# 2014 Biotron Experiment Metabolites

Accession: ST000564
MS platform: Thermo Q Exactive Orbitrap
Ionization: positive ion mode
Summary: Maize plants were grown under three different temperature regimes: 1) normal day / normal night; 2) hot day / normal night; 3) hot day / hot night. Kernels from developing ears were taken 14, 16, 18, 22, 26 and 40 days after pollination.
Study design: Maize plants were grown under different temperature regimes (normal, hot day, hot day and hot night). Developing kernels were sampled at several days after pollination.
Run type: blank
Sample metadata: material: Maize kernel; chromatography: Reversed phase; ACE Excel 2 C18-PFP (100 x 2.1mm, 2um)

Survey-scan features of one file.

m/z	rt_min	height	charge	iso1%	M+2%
110.048	9.11	1.0e5	-	-	-
86.025	9.11	9.1e4	-	-	-
112.064	9.11	8.3e4	-	-	-
134.071	9.18	1.8e6	-	-	-
132.056	9.18	2.4e5	-	-	-
161.082	9.19	1.4e6	1	8	-
120.056	9.19	1.4e6	1	5	4
81.046	9.19	9.5e5	-	-	-
85.040	9.19	8.4e5	1	3	1
93.045	9.19	5.0e5	-	-	-
79.030	9.19	3.5e5	1	6	-
80.038	9.19	3.4e5	-	-	-
91.030	9.19	2.2e5	1	4	-
92.038	9.19	2.0e5	-	-	-
107.061	9.19	1.8e5	-	-	-
133.064	9.19	1.5e5	-	-	-
176.105	9.19	1.1e5	1	9	-
140.059	9.19	9.3e4	1	8	-
95.061	9.19	6.8e4	-	-	-
147.079	9.19	6.8e4	1	9	-
108.070	9.19	6.3e4	-	-	-
86.025	9.19	5.9e4	-	-	-
110.048	9.19	5.8e4	-	-	-
112.064	9.19	5.4e4	-	-	-
120.056	9.27	1.9e6	1	5	4
81.046	9.27	1.7e6	-	-	-
85.040	9.27	1.6e6	1	4	1
93.045	9.27	9.2e5	-	-	-
79.030	9.27	7.7e5	1	5	-
80.038	9.27	6.1e5	-	-	-
92.038	9.27	4.7e5	-	-	-
91.029	9.27	3.9e5	1	4	-
132.056	9.27	3.1e5	-	-	-
107.061	9.27	2.9e5	-	-	-
133.064	9.27	2.2e5	-	-	-
176.105	9.27	2.0e5	1	8	-
95.061	9.27	1.2e5	1	4	8
140.059	9.27	1.2e5	-	-	-
108.070	9.27	1.1e5	-	-	-
147.079	9.27	1.1e5	1	7	-
110.048	9.27	8.9e4	-	-	-
112.064	9.27	8.5e4	-	-	-
86.025	9.38	9.5e4	-	-	-
93.045	9.38	1.1e6	-	-	-
80.038	9.38	7.6e5	-	-	-
92.038	9.38	5.7e5	-	-	-
91.030	9.38	4.8e5	-	-	-
107.061	9.38	4.4e5	-	-	-
147.079	9.38	1.8e5	1	6	-
108.070	9.38	1.6e5	-	-	-
163.099	9.38	6.7e4	-	-	-
106.053	9.38	6.1e4	-	-	-
79.030	9.38	9.9e5	1	5	-
132.057	9.38	4.7e5	-	-	-
133.064	9.38	3.4e5	-	-	-
176.105	9.38	3.2e5	1	10	-
140.059	9.38	1.9e5	1	6	-
83.061	9.38	1.5e5	-	-	-
108.057	9.38	1.1e5	-	-	-
83.051	9.38	7.6e4	-	-	-
100.040	9.38	6.3e4	-	-	-
111.056	9.38	5.9e4	-	-	-
126.067	9.38	5.4e4	-	-	-
95.061	9.38	1.8e5	1	4	-
110.048	9.38	1.3e5	-	-	-
112.064	9.38	1.2e5	-	-	-
123.065	9.47	5.8e4	-	-	-
92.038	9.49	3.1e5	-	-	-
83.050	9.57	6.5e4	-	-	-
93.045	9.57	1.1e6	-	-	-
79.030	9.57	1.0e6	1	6	-
80.038	9.57	8.0e5	-	-	-
92.038	9.57	6.3e5	-	-	-
91.030	9.57	5.0e5	-	-	-
132.056	9.57	4.6e5	-	-	-
107.061	9.57	4.1e5	-	-	-
133.064	9.57	3.3e5	-	-	-
176.105	9.57	2.7e5	1	12	-
140.059	9.57	1.9e5	1	5	-
147.079	9.57	1.6e5	1	9	-
108.070	9.57	1.5e5	1	7	13
110.048	9.57	1.4e5	-	-	-
83.061	9.57	1.1e5	-	-	-
112.064	9.57	1.0e5	-	-	-
108.057	9.57	7.0e4	-	-	-
106.053	9.57	5.8e4	-	-	-
99.080	9.57	5.7e4	-	-	-
123.065	9.61	8.1e4	-	-	-
149.093	9.61	5.9e4	-	-	-
83.061	9.61	7.6e4	-	-	-
93.045	9.71	1.4e6	-	-	-
79.030	9.71	1.2e6	1	5	-
80.038	9.71	9.9e5	-	-	-
92.038	9.71	8.3e5	-	-	-
91.030	9.71	6.7e5	-	-	-
132.056	9.71	5.6e5	-	-	-
107.061	9.71	5.3e5	-	-	-
133.064	9.71	3.9e5	-	-	-
176.105	9.71	2.9e5	1	9	-
140.058	9.71	2.6e5	1	9	-
95.061	9.71	2.0e5	1	5	10
108.070	9.71	1.9e5	1	5	14
147.079	9.71	1.7e5	1	7	-
110.048	9.71	1.6e5	-	-	-
112.064	9.71	1.5e5	-	-	-
83.061	9.71	1.3e5	-	-	-
86.025	9.71	1.2e5	-	-	-
100.040	9.71	9.4e4	-	-	-
99.080	9.71	7.8e4	-	-	-
83.050	9.71	7.2e4	-	-	-
106.053	9.71	6.2e4	-	-	-
126.067	9.71	5.7e4	-	-	-
108.057	9.72	7.1e4	-	-	-
133.064	9.78	2.2e5	-	-	-
108.070	9.78	1.1e5	1	6	-
176.105	9.78	1.9e5	1	13	-
120.056	9.80	1.9e6	1	6	4
81.046	9.80	1.8e6	-	-	-
85.040	9.80	1.8e6	1	3	1
93.045	9.80	9.3e5	-	-	-
92.038	9.80	4.6e5	-	-	-
91.030	9.80	4.3e5	-	-	-
132.056	9.80	3.3e5	-	-	-
107.061	9.80	3.1e5	-	-	-
140.059	9.80	1.3e5	-	-	-
95.061	9.80	1.3e5	-	-	-
147.079	9.80	1.1e5	-	-	-
112.064	9.80	9.5e4	-	-	-
83.050	9.80	5.7e4	-	-	-
79.030	9.80	7.9e5	1	5	-
80.038	9.80	6.5e5	-	-	-
110.048	9.80	9.8e4	-	-	-
83.061	9.80	8.6e4	-	-	-
86.025	9.80	7.6e4	-	-	-
93.045	9.88	1.1e6	-	-	-
79.030	9.88	9.9e5	1	4	-
80.038	9.88	8.4e5	-	-	-
92.038	9.88	6.0e5	-	-	-
91.030	9.88	5.6e5	-	-	-
132.056	9.88	5.0e5	-	-	-
107.061	9.88	4.3e5	-	-	-
133.064	9.88	3.8e5	-	-	-
140.059	9.88	2.6e5	1	5	-
176.105	9.88	2.2e5	1	9	-
95.061	9.88	1.6e5	1	3	-
108.070	9.88	1.6e5	-	-	-
147.079	9.88	1.5e5	1	5	-
112.064	9.88	1.4e5	-	-	-
110.048	9.88	1.2e5	-	-	-
86.025	9.88	9.2e4	-	-	-
100.040	9.88	6.7e4	-	-	-
126.067	9.88	6.3e4	-	-	-
83.050	9.88	6.0e4	-	-	-
106.053	9.88	5.9e4	-	-	-
99.080	9.88	5.4e4	-	-	-
212.118	9.88	5.4e4	1	9	-
83.061	9.88	1.1e5	-	-	-
108.057	9.88	6.1e4	-	-	-
83.061	9.95	1.2e5	-	-	-
135.062	9.95	5.5e4	-	-	-
108.057	9.95	1.0e5	-	-	-
176.105	9.96	3.2e5	1	9	-
149.092	9.96	1.0e5	-	-	-
126.066	9.96	5.8e4	-	-	-
107.061	9.98	4.9e5	-	-	-
162.086	9.98	3.2e5	-	-	-
95.061	9.98	2.0e5	-	-	-
147.079	9.98	1.8e5	-	-	-
108.069	9.98	1.7e5	1	5	17
100.040	9.98	8.2e4	-	-	-
83.050	9.98	7.5e4	-	-	-
106.053	9.98	7.3e4	-	-	-
99.080	9.98	7.1e4	-	-	-
93.045	9.99	1.3e6	-	-	-
124.082	9.99	1.3e6	1	3	-
79.030	9.99	1.1e6	1	6	-
80.038	9.99	9.2e5	-	-	-
92.038	9.99	7.1e5	-	-	-
91.030	9.99	6.1e5	-	-	-
132.056	9.99	5.5e5	-	-	-
133.064	9.99	4.0e5	-	-	-
140.059	9.99	2.4e5	1	7	-
110.048	9.99	1.5e5	-	-	-
123.065	9.99	1.5e5	-	-	-
112.064	9.99	1.4e5	-	-	-
95.050	9.99	5.6e4	-	-	-
132.056	10.05	6.8e5	-	-	-
107.061	10.05	6.5e5	-	-	-
133.064	10.05	4.8e5	-	-	-
95.061	10.05	2.5e5	1	6	9
108.070	10.05	2.4e5	1	5	16
100.040	10.05	9.5e4	-	-	-
99.080	10.05	8.5e4	-	-	-
111.056	10.05	6.6e4	-	-	-
105.045	10.05	6.5e4	-	-	-
93.045	10.05	1.8e6	-	-	-
79.030	10.05	1.6e6	1	5	-
80.038	10.05	1.2e6	-	-	-
92.038	10.05	9.8e5	-	-	-
91.030	10.05	8.7e5	-	-	-
110.048	10.05	1.9e5	-	-	-
112.064	10.05	1.8e5	-	-	-
86.025	10.05	1.3e5	-	-	-
106.053	10.05	8.0e4	-	-	-
126.066	10.05	7.5e4	-	-	-
95.050	10.05	6.4e4	-	-	-
176.105	10.05	4.7e5	1	9	-
140.059	10.05	2.7e5	1	9	-
147.079	10.05	2.4e5	-	-	-
83.061	10.05	2.3e5	-	-	-
83.050	10.05	1.1e5	-	-	-
202.108	10.05	8.0e4	-	-	-
71.037	10.05	7.1e4	-	-	-
171.149	10.05	6.2e4	-	-	-
212.118	10.05	6.0e4	-	-	-
127.014	10.05	5.7e4	-	-	-
174.090	10.05	5.6e4	-	-	-
108.057	10.06	1.4e5	-	-	-
83.061	10.10	1.1e5	-	-	-
163.099	10.13	8.4e4	-	-	-
132.056	10.13	9.5e5	-	-	-
107.061	10.13	8.3e5	-	-	-
133.064	10.13	6.9e5	-	-	-
176.105	10.13	5.1e5	1	10	-
108.070	10.13	2.9e5	1	5	18
112.064	10.13	2.4e5	-	-	-
83.061	10.13	2.3e5	-	-	-
108.057	10.13	1.6e5	-	-	-
86.025	10.13	1.5e5	-	-	-
100.040	10.13	1.3e5	-	-	-
71.037	10.13	1.1e5	-	-	-
126.066	10.13	9.8e4	-	-	-
212.118	10.13	8.9e4	-	-	-
111.056	10.13	8.3e4	-	-	-
171.149	10.13	6.9e4	-	-	-
174.090	10.13	6.9e4	-	-	-
137.095	10.13	6.8e4	-	-	-
95.050	10.13	6.8e4	-	-	-
104.038	10.13	5.8e4	-	-	-
119.061	10.13	5.5e4	-	-	-
79.030	10.14	1.8e6	1	4	-
80.038	10.14	1.3e6	-	-	-
92.038	10.14	1.1e6	-	-	-
91.030	10.14	9.4e5	-	-	-
140.059	10.14	3.6e5	1	6	-
95.061	10.14	2.7e5	-	-	-
147.079	10.14	2.7e5	1	11	-
110.048	10.14	2.2e5	-	-	-
83.050	10.14	1.3e5	-	-	-
106.053	10.14	9.2e4	-	-	-
99.080	10.14	9.0e4	-	-	-
202.108	10.14	6.8e4	-	-	-
105.045	10.14	6.6e4	-	-	-
132.057	10.24	1.0e6	-	-	-
133.064	10.24	8.0e5	-	-	-
95.061	10.24	3.4e5	-	-	-
202.108	10.24	8.0e4	-	-	-
104.038	10.24	6.4e4	-	-	-
126.079	10.24	5.5e4	-	-	-
80.038	10.25	1.8e6	-	-	-
92.038	10.25	1.6e6	-	-	-
91.030	10.25	1.2e6	-	-	-
107.061	10.25	9.2e5	-	-	-
176.105	10.25	6.1e5	1	9	-
140.059	10.25	4.9e5	1	5	-
83.061	10.25	3.6e5	-	-	-
108.070	10.25	3.6e5	1	3	18
147.079	10.25	3.3e5	1	7	-
112.064	10.25	3.1e5	-	-	-
110.048	10.25	3.1e5	-	-	-
108.057	10.25	2.4e5	-	-	-
86.025	10.25	1.7e5	-	-	-
83.051	10.25	1.5e5	-	-	-
100.040	10.25	1.4e5	-	-	-
99.080	10.25	1.3e5	-	-	-
106.053	10.25	1.3e5	-	-	-
71.038	10.25	1.2e5	-	-	-
95.051	10.25	1.1e5	-	-	-
126.066	10.25	1.1e5	-	-	-
111.056	10.25	9.9e4	-	-	-
212.118	10.25	9.6e4	-	-	-
163.099	10.25	8.6e4	-	-	-
171.149	10.25	7.7e4	-	-	-
105.045	10.25	7.6e4	-	-	-
97.040	10.25	7.4e4	-	-	-
137.096	10.25	7.4e4	-	-	-
95.025	10.25	7.0e4	-	-	-
174.090	10.25	6.9e4	-	-	-
179.093	10.25	5.4e4	-	-	-
123.065	10.32	2.2e5	-	-	-
83.057	10.32	6.6e5	-	-	-
110.048	10.32	2.2e5	-	-	-
83.050	10.32	1.3e5	-	-	-
212.118	10.32	7.2e4	-	-	-
79.042	10.32	7.2e4	-	-	-
171.149	10.32	7.1e4	-	-	-
108.057	10.33	1.5e5	-	-	-
137.095	10.33	5.4e4	-	-	-
163.099	10.35	7.1e4	-	-	-
95.025	10.35	5.8e4	-	-	-
104.037	10.35	5.7e4	-	-	-
126.079	10.35	5.5e4	-	-	-
79.030	10.35	1.8e6	1	5	-
80.038	10.35	1.4e6	-	-	-
92.038	10.35	1.1e6	-	-	-
91.030	10.35	9.1e5	-	-	-
132.056	10.35	8.9e5	-	-	-
107.061	10.35	7.4e5	-	-	-
133.064	10.35	6.7e5	-	-	-
176.105	10.35	4.6e5	1	11	-
140.059	10.35	4.3e5	1	8	-
108.070	10.35	2.8e5	-	-	-
147.079	10.35	2.7e5	1	8	-
95.061	10.35	2.6e5	-	-	-
112.064	10.35	2.2e5	-	-	-
99.080	10.35	1.1e5	-	-	-
100.040	10.35	1.0e5	-	-	-
106.053	10.35	8.6e4	-	-	-
126.066	10.35	8.2e4	-	-	-
71.037	10.35	8.1e4	-	-	-
105.045	10.35	7.2e4	-	-	-
174.090	10.35	7.1e4	-	-	-
111.056	10.35	7.1e4	-	-	-
202.108	10.35	6.4e4	-	-	-
95.050	10.35	6.3e4	-	-	-
127.014	10.35	5.4e4	-	-	-
84.056	10.35	5.3e4	-	-	-
83.061	10.35	2.6e5	-	-	-
83.061	10.39	1.1e5	-	-	-
108.056	10.39	8.1e4	-	-	-
123.065	10.42	2.1e5	-	-	-
91.030	10.45	1.4e6	-	-	-
132.056	10.45	1.3e6	-	-	-
107.061	10.45	1.2e6	-	-	-
133.064	10.45	9.9e5	-	-	-
140.059	10.45	5.3e5	1	5	-
108.069	10.45	4.2e5	-	-	-
110.048	10.45	3.2e5	-	-	-
83.050	10.45	1.9e5	-	-	-
100.040	10.45	1.7e5	-	-	-
106.053	10.45	1.6e5	-	-	-
126.067	10.45	1.4e5	-	-	-
111.056	10.45	1.2e5	-	-	-
202.108	10.45	1.1e5	-	-	-
105.045	10.45	1.0e5	-	-	-
174.090	10.45	9.4e4	-	-	-
95.025	10.45	9.3e4	-	-	-
104.037	10.45	8.9e4	-	-	-
137.095	10.45	8.4e4	-	-	-
110.072	10.45	8.2e4	-	-	-
119.062	10.45	7.1e4	-	-	-
97.040	10.45	7.0e4	-	-	-
126.079	10.45	6.4e4	-	-	-
179.093	10.45	5.8e4	-	-	-
118.053	10.45	5.4e4	-	-	-
176.105	10.45	7.6e5	1	9	-
95.061	10.45	4.7e5	-	-	-
147.079	10.45	4.4e5	-	-	-
83.061	10.45	3.8e5	-	-	-
112.064	10.45	3.4e5	-	-	-
108.057	10.45	2.7e5	-	-	-
86.025	10.45	2.1e5	-	-	-
99.080	10.45	1.4e5	-	-	-
71.037	10.45	1.3e5	-	-	-
212.118	10.45	1.1e5	-	-	-
95.050	10.45	1.1e5	-	-	-
171.149	10.45	9.9e4	-	-	-
153.090	10.45	7.8e4	-	-	-
127.014	10.45	6.8e4	-	-	-
121.053	10.45	5.3e4	-	-	-
99.056	10.46	5.9e4	-	-	-
95.025	10.49	6.8e4	-	-	-
119.061	10.49	5.5e4	-	-	-
83.061	10.53	1.3e5	-	-	-
163.099	10.57	1.2e5	-	-	-
119.061	10.57	7.5e4	-	-	-
179.093	10.57	7.1e4	-	-	-
176.105	10.57	9.1e5	1	10	-
126.067	10.57	1.6e5	-	-	-
202.108	10.57	1.3e5	-	-	-
104.037	10.57	1.0e5	-	-	-
212.118	10.57	1.0e5	-	-	-
137.095	10.57	9.9e4	-	-	-
91.029	10.58	1.7e6	-	-	-
107.061	10.58	1.4e6	-	-	-
132.056	10.58	1.4e6	-	-	-
133.064	10.58	9.9e5	-	-	-
95.061	10.58	6.0e5	-	-	-
140.059	10.58	5.8e5	1	5	-
108.069	10.58	5.0e5	1	4	12
147.079	10.58	4.4e5	1	6	-
110.048	10.58	4.1e5	-	-	-
112.064	10.58	3.8e5	-	-	-
83.061	10.58	3.7e5	-	-	-
108.057	10.58	2.8e5	-	-	-
83.050	10.58	2.0e5	-	-	-
86.025	10.58	2.0e5	-	-	-
100.040	10.58	1.8e5	-	-	-
71.037	10.58	1.7e5	-	-	-
106.053	10.58	1.5e5	-	-	-
